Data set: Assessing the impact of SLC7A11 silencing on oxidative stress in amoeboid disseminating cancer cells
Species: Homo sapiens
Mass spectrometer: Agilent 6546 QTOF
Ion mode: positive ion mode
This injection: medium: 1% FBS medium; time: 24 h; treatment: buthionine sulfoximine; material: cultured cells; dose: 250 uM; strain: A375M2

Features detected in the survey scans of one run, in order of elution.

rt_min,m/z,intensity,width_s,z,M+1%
17.27,280.260,1.6e4,6,-,-
17.27,498.171,6.9e3,7,-,-
17.27,240.267,6.9e3,6,-,-
17.31,315.155,1.2e4,7,-,-
17.31,310.199,6.7e3,5,-,-
17.32,265.178,2.2e4,5,1,27
17.32,507.197,8.9e3,8,1,49
17.32,331.128,7.2e3,5,-,-
17.37,107.085,3.2e4,6,1,13
17.37,295.116,1.6e4,7,1,18
17.37,967.588,1.5e4,6,1,57
17.37,397.199,1.3e4,7,1,34
17.37,104.061,1.1e4,6,-,-
17.37,951.594,1.1e4,6,1,66
17.37,105.069,1.1e4,7,-,-
17.37,473.262,9.9e3,7,-,-
17.37,488.298,8.9e3,6,-,-
17.37,129.054,8.8e3,5,-,-
17.37,147.064,8.1e3,6,-,-
17.37,446.251,6.6e3,7,-,-
17.37,117.069,6.1e3,6,-,-
17.37,753.575,5.8e3,6,1,54
17.39,256.298,1.7e4,6,1,24
17.39,103.054,1.2e4,6,-,-
17.39,105.044,6.4e3,7,-,-
17.39,133.064,6.2e3,5,-,-
17.39,263.126,6.0e3,6,-,-
17.44,617.245,2.4e4,8,1,33
17.44,400.340,6.8e3,5,-,-
17.46,305.171,1.0e4,8,-,-
17.46,539.405,5.8e3,13,-,-
17.47,391.328,1.7e4,6,1,28
17.47,354.344,5.9e3,27,-,-
17.47,1023.362,5.8e3,16,1,51
17.47,369.345,5.1e3,4,-,-
17.49,286.879,7.0e3,195,-,-
17.49,327.176,6.4e3,7,-,-
17.49,595.264,6.3e3,8,1,54
17.49,329.134,5.8e3,6,-,-
17.49,898.318,5.6e3,9,1,41
17.49,487.358,5.0e3,30,-,-
17.54,113.059,2.8e4,14,1,10
17.56,339.152,1.3e4,6,1,20
17.57,269.137,3.2e4,5,1,17
17.57,448.215,2.3e4,6,1,25
17.57,107.085,2.0e4,6,-,-
17.57,135.080,2.0e4,6,1,13
17.57,163.075,1.7e4,6,-,-
17.57,181.121,1.7e4,6,-,-
17.57,209.116,1.5e4,7,1,16
17.57,195.101,6.4e3,6,-,-
17.57,167.106,6.4e3,5,-,-
17.57,295.188,6.1e3,7,-,-
17.57,339.119,6.1e3,7,-,-
17.57,431.190,5.6e3,6,-,-
17.59,469.145,7.9e3,6,-,-
17.59,329.228,5.6e3,10,-,-
17.61,191.142,2.6e4,8,1,16
17.61,468.309,7.1e3,7,1,37
17.61,490.287,6.1e3,7,1,33
17.61,354.866,5.6e3,60,-,-
17.62,271.077,1.6e4,6,1,24
17.62,468.305,8.3e3,6,1,31
17.64,395.160,2.1e4,6,-,-
17.64,417.141,1.9e4,6,1,24
17.64,330.947,9.5e3,8,-,-
17.64,256.262,7.9e3,33,-,-
17.64,409.181,7.5e3,11,-,-
17.64,325.319,7.1e3,5,-,-
17.64,325.095,6.9e3,5,-,-
17.64,147.080,6.6e3,6,-,-
17.66,332.945,7.1e3,8,-,-
17.67,305.282,9.8e3,48,-,-
17.67,571.370,5.8e3,12,-,-
17.69,194.116,1.5e4,6,1,23
17.69,351.176,1.0e4,5,-,-
17.69,491.129,6.5e3,5,-,-
17.69,963.499,5.9e3,6,1,59
17.71,919.474,2.8e4,5,1,49
17.71,914.518,6.5e3,6,1,60
17.74,307.074,1.7e4,5,1,20
17.74,253.067,1.0e4,6,-,-
17.74,235.142,7.6e3,8,-,-
17.76,437.191,3.3e4,5,1,30
17.76,268.090,1.7e4,5,-,-
17.76,529.354,1.5e4,13,1,39
17.76,415.209,1.4e4,6,-,-
17.76,427.166,1.1e4,6,1,36
17.76,449.146,1.1e4,5,-,-
17.77,179.069,1.3e4,7,-,-
17.77,273.088,5.4e3,7,-,-
17.79,411.197,1.2e4,16,-,-
17.79,354.338,8.6e3,84,-,-
17.81,318.314,1.4e4,4,1,24
17.81,229.121,8.8e3,7,-,-
17.81,426.356,6.2e3,6,-,-
17.82,179.142,1.3e4,7,1,20
17.82,330.335,8.7e3,6,-,-
17.84,281.294,8.0e3,5,-,-
17.84,121.064,5.2e3,9,-,-
17.86,249.108,1.0e4,5,-,-
17.86,451.191,7.6e3,5,-,-
17.86,299.100,6.0e3,5,-,-
17.86,421.218,5.7e3,6,-,-
17.87,357.346,1.3e4,7,-,-
17.87,423.197,1.1e4,5,-,-
17.87,296.293,6.2e3,6,-,-
17.89,265.178,3.1e4,6,1,21
17.89,534.252,2.4e4,6,1,36
17.89,357.189,6.4e3,14,-,-
17.89,401.215,5.3e3,4,-,-
17.91,293.173,1.1e4,8,1,18
17.91,576.463,8.8e3,100,-,-
17.91,106.086,7.6e3,6,-,-
17.91,331.129,5.7e3,8,-,-
17.92,342.372,1.1e4,5,-,-
17.94,407.166,1.1e4,5,-,-
17.96,660.370,5.6e3,5,-,-
17.96,679.456,5.2e3,17,1,56
17.97,373.254,6.6e3,6,-,-
17.97,682.353,5.1e3,4,-,-
17.99,556.389,6.7e3,57,-,-
17.99,329.228,6.2e3,7,-,-
17.99,285.203,6.1e3,7,-,-
18.01,332.329,6.8e3,5,-,-
18.01,732.548,5.8e3,34,1,52
18.06,437.191,2.4e4,6,1,29
18.06,415.209,1.1e4,6,1,24
18.06,507.218,1.0e4,8,-,-
18.06,453.166,9.0e3,11,-,-
18.07,337.233,1.4e4,7,1,24
18.07,251.126,7.9e3,6,-,-
18.07,207.137,7.0e3,7,-,-
18.07,413.280,6.4e3,15,-,-
18.07,135.116,5.6e3,110,-,-
18.09,963.500,1.8e4,5,1,60
18.09,435.170,8.7e3,6,-,-
18.09,958.545,7.8e3,5,1,63
18.09,457.151,7.5e3,6,-,-
18.11,300.288,1.2e4,8,1,21
18.11,493.245,6.4e3,4,-,-
18.12,322.271,6.7e3,8,-,-
18.14,525.227,1.5e4,15,1,40
18.14,249.182,1.1e4,7,-,-
18.14,198.184,8.9e3,6,-,-
18.16,914.519,2.8e4,6,1,56
18.16,897.492,1.1e4,6,1,73
18.16,381.259,1.0e4,12,-,-
18.16,539.243,9.9e3,8,-,-
18.16,935.448,7.5e3,5,-,-
18.16,471.231,6.3e3,6,2,61
18.16,425.287,5.4e3,7,-,-
18.16,534.289,5.2e3,8,-,-
18.17,520.272,1.2e4,12,1,28
18.17,298.345,1.1e4,6,-,-
18.17,367.129,6.9e3,6,-,-
18.17,123.080,5.1e3,96,-,-
18.19,520.249,1.7e4,6,1,28
18.19,113.059,1.1e4,22,-,-
18.19,431.225,7.6e3,15,-,-
18.21,430.242,1.3e4,6,-,-
18.21,354.346,6.3e3,18,-,-
18.22,341.194,2.6e4,6,1,23
18.22,225.111,1.9e4,6,-,-
18.22,451.171,1.6e4,6,1,25
18.22,171.101,1.4e4,5,-,-
18.22,395.204,1.4e4,6,1,30
18.22,268.299,1.0e4,4,-,-
18.22,431.241,6.9e3,7,-,-
18.22,876.030,6.3e3,7,-,-
18.22,494.321,6.0e3,7,1,40
18.24,137.095,6.4e3,8,-,-
18.26,303.155,2.8e4,6,1,20
18.26,495.218,2.2e4,6,1,28
18.26,209.153,1.8e4,6,-,-
18.26,298.200,1.0e4,6,-,-
18.26,490.262,8.7e3,6,-,-
18.26,765.970,7.9e3,11,-,-
18.27,312.361,1.0e4,6,-,-
18.27,357.145,7.6e3,12,-,-
18.27,746.936,6.9e3,10,-,-
18.27,807.509,5.7e3,13,2,82
18.29,601.251,3.0e4,5,1,34
18.29,579.268,2.0e4,5,1,30
18.29,852.040,6.3e3,5,-,-
18.29,244.226,5.5e3,5,-,-
18.29,898.538,5.3e3,6,-,-
18.31,116.052,1.1e4,8,-,-
18.31,217.161,1.1e4,7,-,-
18.31,413.194,8.6e3,5,-,-
18.31,343.001,8.4e3,8,-,-
18.32,327.006,2.9e4,6,1,12
18.32,149.059,1.0e4,8,-,-
18.32,105.033,7.4e3,16,-,-
18.34,337.103,2.9e4,6,1,23
18.34,839.284,2.0e4,6,1,50
18.34,502.290,8.5e3,5,-,-
18.34,104.061,6.9e3,6,-,-
18.34,873.545,5.3e3,7,1,77
18.34,922.531,5.1e3,16,-,-
